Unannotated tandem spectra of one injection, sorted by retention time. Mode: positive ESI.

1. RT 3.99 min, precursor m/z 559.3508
m/z | 89.060 | 125.096 | 133.085 | 177.110 | 197.115 | 215.127 | 216.131 | 259.152 | 303.180 | 347.207 | 391.230 | 479.287 | 523.311 | 524.314 | 541.325 | 542.325 | 557.304 | 559.352
Abundance | 5 | 3 | 5 | 3 | 3 | 100 | 11 | 9 | 12 | 6 | 4 | 2 | 22 | 6 | 25 | 6 | 3 | 17

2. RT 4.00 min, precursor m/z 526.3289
m/z | 80.056 | 87.042 | 89.059 | 102.067 | 111.073 | 124.079 | 133.085 | 133.158 | 134.087 | 149.083 | 151.071 | 155.101 | 166.089 | 175.100 | 177.110 | 178.120 | 185.116 | 187.095 | 188.101 | 195.092 | 197.113 | 199.126 | 211.142 | 215.127 | 218.094 | 221.138 | 232.128 | 243.156 | 254.140 | 265.173 | 271.172 | 283.178 | 286.180 | 293.195 | 410.248 | 501.970
Abundance | 13 | 23 | 100 | 7 | 7 | 18 | 58 | 9 | 9 | 9 | 9 | 21 | 33 | 10 | 57 | 11 | 15 | 8 | 14 | 7 | 10 | 12 | 10 | 35 | 7 | 16 | 17 | 16 | 15 | 18 | 11 | 9 | 7 | 9 | 7 | 7

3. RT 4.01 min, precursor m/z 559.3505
m/z | 80.053 | 89.058 | 133.085 | 177.112 | 188.109 | 189.112 | 197.116 | 208.140 | 215.128 | 216.131 | 221.137 | 232.134 | 259.152 | 285.167 | 303.179 | 320.194 | 329.194 | 347.209 | 435.263 | 523.316 | 524.316 | 541.323 | 542.328 | 556.330 | 557.310 | 557.650 | 559.347
Abundance | 3 | 12 | 14 | 7 | 2 | 2 | 4 | 2 | 100 | 10 | 3 | 3 | 15 | 3 | 12 | 2 | 2 | 3 | 3 | 20 | 7 | 25 | 6 | 3 | 6 | 6 | 16

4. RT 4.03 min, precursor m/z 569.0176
m/z | 80.054 | 89.059 | 90.061 | 102.069 | 124.081 | 133.086 | 144.078 | 153.091 | 166.088 | 177.113 | 188.104 | 199.124 | 210.102 | 215.126 | 221.136 | 239.167 | 254.142 | 260.158 | 265.145 | 269.116 | 276.162 | 287.176 | 293.177 | 300.206 | 314.084 | 316.837 | 349.186 | 431.158 | 437.249 | 500.317 | 537.330 | 552.225 | 563.009 | 565.320 | 567.042 | 569.013
Abundance | 24 | 100 | 13 | 16 | 13 | 48 | 33 | 15 | 59 | 84 | 20 | 23 | 16 | 88 | 18 | 16 | 25 | 17 | 13 | 23 | 14 | 19 | 13 | 15 | 17 | 24 | 22 | 13 | 18 | 14 | 16 | 14 | 22 | 16 | 14 | 18

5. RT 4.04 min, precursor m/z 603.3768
m/z | 89.060 | 125.095 | 133.087 | 134.088 | 171.102 | 177.110 | 197.121 | 215.127 | 216.130 | 259.153 | 260.155 | 303.181 | 304.182 | 347.205 | 419.230 | 479.284 | 567.334 | 568.340 | 585.343 | 586.350 | 603.376
Abundance | 9 | 6 | 5 | 2 | 3 | 3 | 4 | 100 | 10 | 16 | 3 | 14 | 3 | 5 | 2 | 3 | 11 | 7 | 17 | 6 | 21

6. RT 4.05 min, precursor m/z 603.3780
m/z | 89.059 | 125.096 | 133.085 | 177.111 | 197.120 | 215.127 | 216.128 | 217.133 | 221.137 | 241.149 | 259.155 | 260.154 | 285.169 | 303.178 | 304.179 | 309.198 | 347.201 | 391.231 | 435.263 | 567.335 | 568.340 | 585.301 | 585.347 | 586.350 | 587.349 | 600.033 | 600.355 | 601.339 | 601.665 | 603.381
Abundance | 10 | 4 | 11 | 4 | 4 | 100 | 13 | 3 | 3 | 3 | 11 | 5 | 3 | 14 | 4 | 2 | 4 | 2 | 2 | 16 | 9 | 4 | 20 | 4 | 4 | 2 | 3 | 11 | 3 | 28

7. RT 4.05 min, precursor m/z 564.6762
m/z | 87.046 | 89.059 | 102.067 | 117.088 | 124.080 | 125.096 | 131.069 | 132.073 | 133.086 | 134.089 | 144.074 | 146.063 | 146.093 | 153.084 | 155.098 | 164.106 | 166.089 | 168.110 | 175.089 | 177.112 | 178.118 | 188.104 | 190.119 | 199.125 | 208.146 | 221.135 | 227.134 | 232.130 | 253.083 | 273.099 | 295.693 | 373.216 | 466.688 | 507.676 | 561.606 | 561.863
Abundance | 7 | 89 | 17 | 5 | 12 | 6 | 8 | 6 | 100 | 10 | 8 | 7 | 21 | 7 | 30 | 11 | 6 | 13 | 8 | 66 | 14 | 10 | 11 | 20 | 6 | 26 | 6 | 13 | 6 | 6 | 8 | 7 | 7 | 6 | 6 | 6

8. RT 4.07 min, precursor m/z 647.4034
m/z | 89.060 | 115.076 | 124.078 | 125.101 | 133.085 | 155.099 | 177.110 | 197.118 | 215.127 | 216.131 | 217.131 | 241.145 | 259.154 | 260.158 | 303.183 | 304.182 | 347.204 | 391.229 | 463.252 | 523.313 | 611.366 | 612.366 | 613.375 | 629.380 | 630.380 | 644.014 | 647.404
Abundance | 15 | 3 | 3 | 2 | 11 | 3 | 6 | 8 | 100 | 14 | 4 | 3 | 15 | 3 | 16 | 5 | 6 | 6 | 2 | 4 | 15 | 3 | 2 | 14 | 6 | 4 | 19

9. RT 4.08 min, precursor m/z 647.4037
m/z | 89.060 | 125.096 | 133.085 | 177.115 | 197.117 | 215.127 | 216.130 | 217.140 | 241.139 | 259.152 | 303.180 | 347.207 | 463.254 | 523.316 | 567.333 | 611.362 | 612.366 | 629.378 | 630.367 | 644.017 | 647.402
Abundance | 12 | 2 | 9 | 4 | 6 | 100 | 9 | 2 | 2 | 20 | 13 | 3 | 2 | 3 | 2 | 12 | 5 | 15 | 5 | 4 | 28

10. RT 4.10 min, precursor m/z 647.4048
m/z | 87.043 | 89.059 | 125.093 | 131.068 | 133.085 | 142.088 | 171.096 | 177.112 | 177.167 | 195.120 | 197.117 | 198.122 | 215.127 | 216.132 | 221.140 | 241.138 | 259.153 | 285.173 | 303.176 | 304.179 | 347.203 | 391.230 | 431.049 | 463.247 | 481.191 | 525.081 | 529.836 | 567.333 | 593.365 | 611.373 | 629.372 | 630.382 | 631.391 | 644.006 | 645.022 | 647.403
Abundance | 3 | 12 | 4 | 4 | 9 | 2 | 3 | 3 | 4 | 3 | 4 | 3 | 100 | 20 | 3 | 3 | 17 | 3 | 20 | 3 | 10 | 4 | 3 | 4 | 3 | 3 | 3 | 4 | 3 | 11 | 18 | 6 | 3 | 7 | 4 | 34

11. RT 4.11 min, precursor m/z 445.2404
m/z | 89.056 | 95.024 | 101.057 | 109.098 | 115.079 | 142.076 | 155.099 | 161.095 | 181.078 | 186.165 | 187.131 | 195.064 | 199.106 | 241.115 | 246.127 | 262.129 | 265.125 | 267.103 | 288.045 | 309.074 | 325.189 | 332.177 | 332.935 | 367.203 | 367.250 | 373.298 | 385.086 | 397.076 | 418.817 | 425.213 | 429.210 | 443.263 | 445.239
Abundance | 7 | 7 | 6 | 6 | 7 | 4 | 7 | 7 | 4 | 5 | 7 | 5 | 7 | 6 | 4 | 7 | 7 | 4 | 7 | 5 | 5 | 5 | 6 | 4 | 6 | 7 | 4 | 3 | 5 | 7 | 3 | 5 | 100

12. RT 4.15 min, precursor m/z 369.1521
m/z | 85.020 | 107.086 | 158.012 | 158.102 | 171.119 | 179.978 | 185.953 | 189.088 | 194.151 | 237.107 | 246.930 | 247.097 | 249.108 | 250.103 | 273.159 | 277.137 | 290.085 | 296.944 | 297.966 | 307.068 | 309.135 | 325.833 | 326.095 | 337.961 | 339.003 | 339.680 | 349.008 | 349.967 | 369.155
Abundance | 10 | 6 | 10 | 7 | 6 | 7 | 10 | 7 | 5 | 7 | 5 | 12 | 7 | 6 | 10 | 7 | 7 | 13 | 12 | 8 | 18 | 12 | 9 | 5 | 9 | 5 | 8 | 8 | 100

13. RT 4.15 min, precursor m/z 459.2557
m/z | 82.076 | 87.044 | 89.061 | 90.979 | 99.047 | 102.067 | 105.069 | 109.103 | 117.993 | 124.082 | 132.090 | 133.091 | 149.026 | 159.008 | 163.057 | 177.110 | 199.959 | 203.074 | 224.110 | 243.153 | 271.154 | 290.929 | 297.152 | 301.118 | 312.236 | 327.874 | 341.156 | 358.015 | 376.444 | 381.194 | 402.410 | 404.227 | 405.241 | 436.230 | 438.062 | 459.253
Abundance | 4 | 5 | 5 | 5 | 4 | 5 | 4 | 4 | 6 | 6 | 4 | 8 | 5 | 4 | 4 | 7 | 4 | 6 | 4 | 4 | 4 | 4 | 5 | 5 | 4 | 6 | 4 | 6 | 4 | 4 | 5 | 5 | 5 | 6 | 6 | 100

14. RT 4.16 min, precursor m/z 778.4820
m/z | 89.061 | 124.085 | 125.093 | 133.088 | 146.091 | 159.102 | 175.085 | 177.113 | 188.102 | 197.116 | 199.894 | 215.127 | 216.131 | 241.142 | 259.149 | 260.154 | 303.180 | 303.272 | 304.188 | 308.172 | 309.184 | 347.200 | 348.012 | 371.227 | 409.125 | 461.260 | 480.108 | 510.965 | 531.220 | 581.219 | 595.342 | 631.701 | 743.441 | 761.447 | 762.465 | 778.484
Abundance | 11 | 5 | 4 | 22 | 4 | 4 | 6 | 8 | 4 | 8 | 4 | 84 | 20 | 5 | 18 | 7 | 30 | 5 | 4 | 3 | 3 | 14 | 5 | 4 | 3 | 3 | 4 | 4 | 4 | 3 | 3 | 4 | 6 | 10 | 9 | 100

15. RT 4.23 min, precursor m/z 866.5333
m/z | 115.074 | 126.097 | 133.085 | 166.088 | 169.090 | 177.109 | 215.127 | 216.133 | 217.137 | 259.152 | 261.067 | 284.159 | 303.181 | 304.180 | 314.230 | 348.214 | 353.214 | 373.224 | 379.054 | 399.051 | 463.040 | 490.832 | 492.221 | 546.223 | 567.362 | 690.938 | 789.757 | 831.489 | 832.289 | 837.209 | 849.457 | 849.503 | 863.052 | 863.327 | 863.426 | 866.537
Abundance | 7 | 7 | 27 | 7 | 6 | 16 | 100 | 15 | 9 | 14 | 6 | 6 | 20 | 9 | 6 | 10 | 8 | 6 | 7 | 7 | 9 | 7 | 6 | 9 | 7 | 6 | 6 | 9 | 6 | 6 | 6 | 11 | 6 | 6 | 8 | 93

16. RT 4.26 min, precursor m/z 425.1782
m/z | 81.031 | 117.060 | 117.110 | 118.097 | 121.103 | 135.121 | 142.077 | 143.092 | 163.108 | 177.111 | 181.120 | 196.910 | 213.152 | 215.123 | 219.036 | 223.131 | 253.093 | 270.952 | 274.831 | 275.807 | 277.095 | 279.156 | 284.154 | 286.990 | 303.120 | 303.996 | 305.101 | 305.133 | 306.147 | 307.135 | 365.155 | 395.066 | 396.089 | 414.941 | 420.906 | 425.175
Abundance | 6 | 5 | 6 | 8 | 5 | 10 | 7 | 10 | 8 | 6 | 5 | 5 | 5 | 9 | 7 | 5 | 5 | 7 | 5 | 6 | 8 | 6 | 6 | 6 | 5 | 5 | 8 | 9 | 6 | 5 | 10 | 7 | 5 | 5 | 5 | 100

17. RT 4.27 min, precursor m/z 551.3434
m/z | 89.061 | 97.992 | 111.079 | 117.053 | 119.080 | 133.085 | 141.091 | 177.112 | 195.093 | 199.133 | 200.137 | 207.026 | 209.125 | 212.788 | 229.144 | 244.166 | 247.074 | 254.145 | 285.089 | 294.857 | 311.181 | 330.166 | 353.131 | 391.069 | 411.204 | 422.997 | 445.082 | 466.917 | 501.551 | 505.014 | 515.038 | 521.054 | 540.979 | 548.306 | 548.808 | 549.298
Abundance | 10 | 4 | 8 | 4 | 3 | 4 | 4 | 5 | 3 | 100 | 13 | 3 | 4 | 4 | 5 | 5 | 5 | 4 | 4 | 6 | 4 | 5 | 4 | 4 | 5 | 4 | 5 | 4 | 3 | 4 | 4 | 3 | 4 | 12 | 5 | 11

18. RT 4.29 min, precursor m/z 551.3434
m/z | 81.096 | 102.066 | 109.103 | 117.089 | 124.083 | 133.075 | 135.116 | 155.101 | 199.131 | 200.137 | 206.101 | 221.012 | 225.123 | 250.069 | 252.126 | 255.156 | 279.139 | 303.687 | 313.209 | 314.067 | 316.960 | 327.091 | 331.205 | 337.059 | 347.090 | 359.262 | 370.880 | 373.224 | 403.717 | 415.109 | 423.228 | 490.150 | 503.006 | 506.019 | 523.267 | 548.266
Abundance | 5 | 4 | 4 | 5 | 8 | 6 | 4 | 7 | 100 | 14 | 5 | 4 | 5 | 5 | 4 | 5 | 5 | 4 | 4 | 4 | 4 | 4 | 11 | 4 | 5 | 5 | 4 | 4 | 4 | 5 | 4 | 6 | 4 | 5 | 4 | 6

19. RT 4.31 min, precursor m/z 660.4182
m/z | 117.070 | 133.087 | 134.084 | 177.110 | 203.132 | 211.135 | 221.132 | 229.143 | 230.149 | 232.129 | 273.164 | 277.083 | 295.021 | 300.190 | 307.189 | 317.196 | 317.277 | 320.176 | 330.203 | 351.240 | 355.152 | 361.224 | 379.147 | 447.250 | 451.722 | 514.039 | 537.336 | 625.377 | 626.388 | 634.966 | 643.384 | 644.387 | 649.138 | 657.362 | 657.901 | 660.409
Abundance | 5 | 6 | 4 | 6 | 5 | 6 | 4 | 100 | 11 | 5 | 13 | 5 | 5 | 5 | 4 | 10 | 5 | 4 | 5 | 5 | 5 | 7 | 5 | 4 | 4 | 4 | 4 | 10 | 5 | 4 | 13 | 6 | 4 | 4 | 6 | 55

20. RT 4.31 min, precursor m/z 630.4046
m/z | 80.053 | 89.058 | 102.063 | 103.035 | 109.097 | 115.070 | 117.090 | 124.080 | 133.085 | 161.103 | 177.112 | 190.115 | 199.131 | 200.137 | 221.134 | 229.140 | 230.150 | 237.157 | 251.084 | 273.168 | 275.120 | 309.179 | 327.197 | 332.221 | 354.231 | 375.251 | 419.266 | 467.450 | 477.806 | 568.131 | 595.375 | 596.336 | 596.364 | 597.389 | 625.138 | 630.404
Abundance | 4 | 21 | 6 | 5 | 4 | 3 | 6 | 17 | 35 | 4 | 10 | 4 | 100 | 11 | 12 | 5 | 4 | 5 | 4 | 6 | 4 | 4 | 4 | 6 | 5 | 8 | 5 | 4 | 4 | 4 | 8 | 4 | 8 | 6 | 4 | 59

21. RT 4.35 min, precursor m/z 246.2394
m/z | 88.073 | 91.052 | 98.974 | 106.088 | 109.098 | 124.087 | 124.902 | 148.087 | 187.000 | 194.932 | 197.010 | 205.104 | 211.950 | 228.145 | 228.230 | 246.241
Abundance | 4 | 3 | 2 | 8 | 3 | 10 | 2 | 3 | 2 | 3 | 2 | 3 | 3 | 3 | 11 | 100

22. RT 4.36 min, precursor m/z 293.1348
m/z | 80.056 | 81.071 | 90.981 | 95.050 | 137.127 | 149.120 | 155.122 | 156.143 | 169.979 | 190.074 | 200.967 | 208.885 | 233.115 | 235.121 | 237.160 | 239.018 | 244.010 | 255.853 | 265.063 | 274.198 | 291.141 | 291.280 | 293.138
Abundance | 9 | 9 | 7 | 7 | 7 | 6 | 7 | 12 | 7 | 7 | 9 | 6 | 22 | 7 | 10 | 7 | 6 | 5 | 7 | 6 | 6 | 8 | 100

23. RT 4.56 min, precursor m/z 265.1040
m/z | 116.057 | 204.923 | 207.053 | 209.006 | 221.109 | 236.870 | 238.245 | 241.972 | 263.248 | 265.106
Abundance | 5 | 5 | 8 | 7 | 7 | 6 | 4 | 8 | 4 | 100

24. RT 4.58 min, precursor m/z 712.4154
m/z | 87.045 | 89.046 | 89.058 | 115.957 | 133.087 | 145.115 | 169.078 | 177.115 | 208.127 | 230.161 | 243.160 | 283.140 | 293.094 | 297.173 | 317.206 | 329.151 | 331.177 | 343.849 | 385.096 | 397.202 | 419.109 | 429.116 | 457.264 | 464.209 | 478.484 | 504.159 | 523.206 | 595.337 | 613.292 | 617.067 | 658.275 | 673.030 | 709.372 | 709.428 | 710.311 | 712.410
Abundance | 5 | 6 | 6 | 8 | 6 | 7 | 5 | 11 | 5 | 7 | 5 | 5 | 6 | 5 | 5 | 5 | 5 | 8 | 6 | 8 | 6 | 12 | 5 | 6 | 6 | 6 | 7 | 10 | 7 | 5 | 5 | 5 | 5 | 12 | 6 | 100

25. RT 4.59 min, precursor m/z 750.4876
m/z | 89.062 | 131.089 | 133.084 | 141.088 | 143.105 | 149.098 | 177.111 | 201.111 | 215.124 | 221.120 | 229.140 | 275.188 | 319.206 | 337.238 | 371.231 | 419.014 | 465.187 | 483.727 | 511.891 | 519.003 | 552.818 | 589.372 | 610.044 | 631.267 | 664.420 | 671.413 | 690.038 | 733.458 | 733.499 | 734.459 | 741.095 | 742.185 | 747.246 | 747.834 | 748.460 | 750.483
Abundance | 19 | 8 | 14 | 4 | 91 | 4 | 7 | 4 | 3 | 5 | 5 | 6 | 3 | 4 | 4 | 4 | 4 | 4 | 4 | 4 | 4 | 4 | 6 | 4 | 4 | 4 | 4 | 9 | 6 | 4 | 6 | 4 | 5 | 4 | 4 | 100

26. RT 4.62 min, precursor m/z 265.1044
m/z | 132.083 | 136.928 | 177.106 | 183.139 | 220.004 | 220.108 | 242.876 | 249.097 | 258.931 | 263.160 | 265.104
Abundance | 5 | 10 | 6 | 5 | 5 | 14 | 6 | 5 | 6 | 5 | 100

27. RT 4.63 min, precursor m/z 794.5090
m/z | 77.040 | 89.061 | 121.064 | 133.089 | 143.106 | 146.095 | 176.965 | 203.156 | 214.144 | 221.082 | 221.138 | 226.136 | 232.114 | 329.138 | 329.952 | 331.195 | 333.010 | 337.186 | 339.093 | 380.179 | 407.018 | 490.319 | 525.320 | 529.339 | 585.027 | 597.198 | 611.356 | 612.338 | 619.393 | 669.334 | 675.207 | 679.242 | 739.096 | 770.966 | 791.322 | 794.514
Abundance | 8 | 29 | 8 | 11 | 100 | 14 | 9 | 11 | 10 | 10 | 11 | 8 | 9 | 8 | 9 | 13 | 9 | 9 | 8 | 14 | 10 | 11 | 12 | 11 | 11 | 14 | 10 | 9 | 12 | 10 | 11 | 10 | 12 | 12 | 10 | 96

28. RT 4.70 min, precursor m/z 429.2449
m/z | 129.070 | 133.110 | 135.117 | 137.089 | 170.121 | 173.130 | 202.871 | 229.058 | 239.171 | 295.156 | 314.888 | 341.243 | 367.140 | 370.097 | 374.950 | 381.171 | 391.111 | 427.195 | 429.248
Abundance | 8 | 6 | 9 | 7 | 4 | 7 | 4 | 6 | 5 | 6 | 10 | 5 | 6 | 6 | 7 | 6 | 6 | 6 | 100

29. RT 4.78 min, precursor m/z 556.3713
m/z | 87.040 | 89.061 | 117.093 | 133.085 | 139.150 | 143.106 | 169.121 | 171.133 | 173.145 | 175.130 | 176.130 | 177.114 | 179.151 | 184.101 | 185.097 | 198.914 | 199.142 | 207.789 | 209.186 | 244.160 | 283.933 | 289.180 | 299.163 | 301.853 | 405.978 | 477.026 | 477.200 | 488.292 | 503.661 | 525.799 | 534.798 | 539.339 | 540.352 | 541.405 | 553.278 | 556.364
Abundance | 5 | 19 | 6 | 7 | 5 | 5 | 100 | 8 | 5 | 5 | 5 | 9 | 5 | 5 | 4 | 4 | 5 | 5 | 5 | 5 | 5 | 4 | 11 | 7 | 4 | 5 | 4 | 5 | 5 | 5 | 5 | 23 | 6 | 5 | 4 | 38

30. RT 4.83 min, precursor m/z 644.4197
m/z | 89.063 | 102.061 | 133.085 | 146.043 | 146.085 | 151.110 | 157.109 | 167.105 | 169.121 | 170.124 | 177.117 | 185.096 | 199.126 | 221.140 | 225.182 | 277.172 | 279.845 | 387.196 | 437.240 | 451.529 | 506.755 | 522.084 | 527.033 | 527.251 | 527.332 | 575.651 | 576.091 | 586.401 | 594.172 | 616.190 | 627.385 | 628.407 | 641.002 | 641.370 | 641.426 | 644.423
Abundance | 14 | 9 | 15 | 8 | 8 | 10 | 10 | 7 | 72 | 11 | 17 | 7 | 7 | 8 | 13 | 9 | 7 | 8 | 7 | 8 | 7 | 8 | 8 | 12 | 8 | 8 | 8 | 8 | 8 | 12 | 33 | 11 | 11 | 8 | 8 | 100

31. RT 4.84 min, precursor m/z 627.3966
m/z | 91.055 | 133.087 | 139.008 | 169.120 | 171.128 | 175.084 | 176.118 | 177.108 | 182.057 | 192.965 | 206.981 | 212.914 | 218.123 | 221.135 | 245.151 | 269.936 | 287.190 | 290.929 | 329.065 | 331.961 | 349.241 | 440.272 | 456.989 | 460.283 | 478.994 | 507.231 | 520.010 | 543.977 | 545.136 | 567.246 | 579.846 | 599.369 | 624.033 | 625.034 | 625.238 | 625.332
Abundance | 6 | 11 | 6 | 23 | 9 | 5 | 5 | 16 | 5 | 6 | 5 | 7 | 6 | 6 | 7 | 5 | 7 | 5 | 6 | 7 | 6 | 5 | 6 | 5 | 6 | 12 | 5 | 5 | 6 | 5 | 5 | 6 | 100 | 24 | 17 | 5

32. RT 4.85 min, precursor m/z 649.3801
m/z | 89.047 | 121.097 | 131.067 | 133.083 | 151.013 | 153.032 | 155.101 | 161.103 | 161.136 | 177.111 | 187.151 | 190.123 | 193.087 | 205.155 | 243.148 | 281.094 | 283.172 | 284.181 | 308.164 | 359.138 | 395.146 | 428.004 | 447.271 | 484.108 | 515.174 | 519.258 | 535.826 | 545.235 | 569.306 | 589.280 | 617.388 | 618.406 | 644.359 | 647.516 | 647.557 | 649.372
Abundance | 9 | 8 | 10 | 9 | 10 | 11 | 9 | 9 | 8 | 9 | 9 | 9 | 8 | 8 | 9 | 8 | 8 | 11 | 11 | 9 | 8 | 9 | 14 | 8 | 9 | 9 | 11 | 8 | 11 | 8 | 11 | 11 | 8 | 10 | 12 | 100

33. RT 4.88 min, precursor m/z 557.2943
m/z | 109.098 | 115.074 | 117.093 | 133.094 | 134.093 | 144.111 | 148.043 | 156.101 | 157.004 | 177.114 | 215.128 | 221.138 | 225.184 | 232.133 | 235.206 | 236.212 | 248.155 | 253.135 | 265.161 | 274.969 | 306.000 | 324.914 | 326.982 | 329.108 | 352.203 | 355.239 | 387.187 | 423.195 | 490.231 | 495.247 | 515.272 | 516.319 | 541.404 | 555.242 | 555.359 | 557.293
Abundance | 4 | 4 | 5 | 13 | 4 | 4 | 5 | 5 | 4 | 5 | 13 | 5 | 10 | 7 | 4 | 4 | 5 | 6 | 5 | 4 | 5 | 4 | 5 | 4 | 4 | 5 | 4 | 4 | 4 | 5 | 4 | 7 | 9 | 14 | 5 | 100

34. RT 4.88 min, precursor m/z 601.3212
m/z | 90.062 | 108.089 | 115.073 | 121.103 | 139.035 | 143.106 | 144.110 | 181.157 | 185.131 | 199.096 | 201.108 | 225.190 | 236.146 | 245.154 | 303.156 | 388.259 | 407.204 | 407.267 | 479.221 | 481.068 | 503.320 | 525.361 | 531.403 | 532.065 | 539.205 | 544.179 | 558.015 | 560.748 | 565.331 | 576.005 | 587.373 | 590.813 | 594.304 | 599.266 | 599.331 | 601.323
Abundance | 4 | 3 | 4 | 4 | 3 | 7 | 4 | 5 | 5 | 4 | 6 | 3 | 4 | 11 | 3 | 3 | 4 | 4 | 9 | 4 | 4 | 4 | 4 | 4 | 4 | 4 | 4 | 4 | 4 | 8 | 6 | 4 | 4 | 10 | 7 | 100

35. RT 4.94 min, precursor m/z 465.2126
m/z | 81.068 | 89.064 | 97.066 | 116.002 | 119.090 | 140.069 | 147.114 | 159.118 | 169.118 | 171.138 | 175.126 | 187.154 | 207.167 | 210.105 | 221.033 | 227.973 | 241.187 | 245.113 | 259.152 | 267.294 | 285.161 | 293.155 | 305.159 | 331.153 | 345.165 | 347.183 | 375.442 | 385.143 | 385.224 | 387.193 | 405.187 | 406.196 | 407.198 | 409.173 | 440.911 | 465.214
Abundance | 6 | 8 | 6 | 7 | 10 | 8 | 30 | 10 | 13 | 8 | 6 | 10 | 5 | 8 | 6 | 5 | 7 | 6 | 6 | 7 | 6 | 7 | 8 | 7 | 8 | 10 | 10 | 6 | 14 | 9 | 11 | 9 | 18 | 6 | 6 | 100

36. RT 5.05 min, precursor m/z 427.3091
m/z | 133.084 | 171.137 | 172.141 | 177.110 | 409.278 | 410.288
Abundance | 3 | 100 | 15 | 2 | 18 | 4

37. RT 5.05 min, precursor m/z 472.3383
m/z | 89.059 | 133.085 | 171.137 | 172.141 | 177.111 | 453.305 | 454.309 | 470.332
Abundance | 3 | 3 | 100 | 12 | 2 | 17 | 5 | 11

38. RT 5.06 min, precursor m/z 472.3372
m/z | 89.059 | 133.085 | 171.137 | 172.141 | 453.304 | 454.307 | 470.332
Abundance | 3 | 3 | 100 | 11 | 14 | 5 | 10

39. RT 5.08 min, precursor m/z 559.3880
m/z | 89.059 | 133.085 | 171.137 | 172.141 | 177.111 | 541.359 | 542.361 | 559.388
Abundance | 5 | 6 | 100 | 12 | 3 | 27 | 8 | 16

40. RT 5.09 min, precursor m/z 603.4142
m/z | 89.059 | 133.086 | 171.137 | 172.141 | 177.112 | 585.385 | 586.389 | 603.415
Abundance | 6 | 6 | 100 | 9 | 2 | 16 | 4 | 14

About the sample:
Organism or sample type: Homo sapiens
MS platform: maXis
Study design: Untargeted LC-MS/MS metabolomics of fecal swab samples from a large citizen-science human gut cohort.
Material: feces
Extract: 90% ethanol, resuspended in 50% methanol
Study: AmericanGut3K dataset
